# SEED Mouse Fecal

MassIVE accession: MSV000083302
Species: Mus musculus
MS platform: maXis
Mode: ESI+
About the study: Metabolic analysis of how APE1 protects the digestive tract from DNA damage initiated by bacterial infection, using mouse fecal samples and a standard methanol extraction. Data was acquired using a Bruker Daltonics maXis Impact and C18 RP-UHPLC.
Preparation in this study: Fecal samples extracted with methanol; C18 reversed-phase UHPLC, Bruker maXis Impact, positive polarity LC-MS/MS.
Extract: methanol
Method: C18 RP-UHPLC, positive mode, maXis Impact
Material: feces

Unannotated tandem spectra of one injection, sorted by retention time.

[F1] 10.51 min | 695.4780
#mz	relative abundance
123.0398	100
137.0551	85
195.0975	56
197.0753	75
209.0744	70
237.1058	62
251.1217	52
255.1190	56
329.1529	77
691.9586	61

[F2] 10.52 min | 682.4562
#mz	relative abundance
123.0398	11
137.0549	6
193.0809	5
195.0965	4
197.0763	6
255.1187	6
680.4546	7
680.7059	7
680.9549	8
682.4548	100

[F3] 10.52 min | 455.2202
#mz	relative abundance
123.0398	100
137.0562	44
181.0812	65
183.0613	33
193.0818	33
209.0753	90
223.0913	38
237.1076	39
255.1173	36
267.1173	52

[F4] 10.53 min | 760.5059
#mz	relative abundance
123.0392	4
133.0849	4
137.0555	5
181.0809	5
193.0816	3
197.0749	4
209.0757	3
255.1166	4
385.1749	3
760.5038	100

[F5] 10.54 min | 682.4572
#mz	relative abundance
123.0401	8
137.0551	5
181.0809	7
193.0806	5
197.0757	5
209.0765	5
255.1176	5
680.4561	5
680.7075	8
682.4546	100

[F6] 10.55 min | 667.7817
#mz	relative abundance
117.0894	5
123.0404	8
137.0561	5
181.0816	8
195.0975	5
209.0768	5
237.1068	6
255.1176	6
447.2842	5
667.7804	100

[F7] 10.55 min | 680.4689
#mz	relative abundance
123.0403	100
137.0552	48
181.0814	46
193.0801	41
197.0750	60
237.1075	49
255.1159	59
329.1519	46
447.2893	44
496.3228	39

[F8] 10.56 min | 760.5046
#mz	relative abundance
123.0390	6
133.0841	3
137.0549	5
181.0816	5
195.0970	3
197.0752	5
237.1088	5
255.1178	6
387.1914	4
760.5052	100

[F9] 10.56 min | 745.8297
#mz	relative abundance
123.0404	5
137.0544	3
181.0809	4
197.0767	4
209.0767	4
329.1539	3
385.1776	4
526.3325	4
743.6024	6
745.8293	100

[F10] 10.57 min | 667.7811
#mz	relative abundance
123.0402	8
137.0558	4
181.0814	4
237.1053	5
329.1514	4
409.2619	5
438.2811	5
447.2866	6
505.3306	5
667.7805	100

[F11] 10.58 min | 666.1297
#mz	relative abundance
123.0397	100
137.0544	58
181.0814	71
197.0758	81
255.1167	65
380.2411	60
389.2463	70
409.2613	70
447.2899	95
467.3018	66

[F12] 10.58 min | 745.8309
#mz	relative abundance
123.0404	4
137.0553	3
181.0808	3
195.0959	3
197.0760	3
209.0766	3
255.1181	4
329.1534	4
387.1948	3
745.8287	100
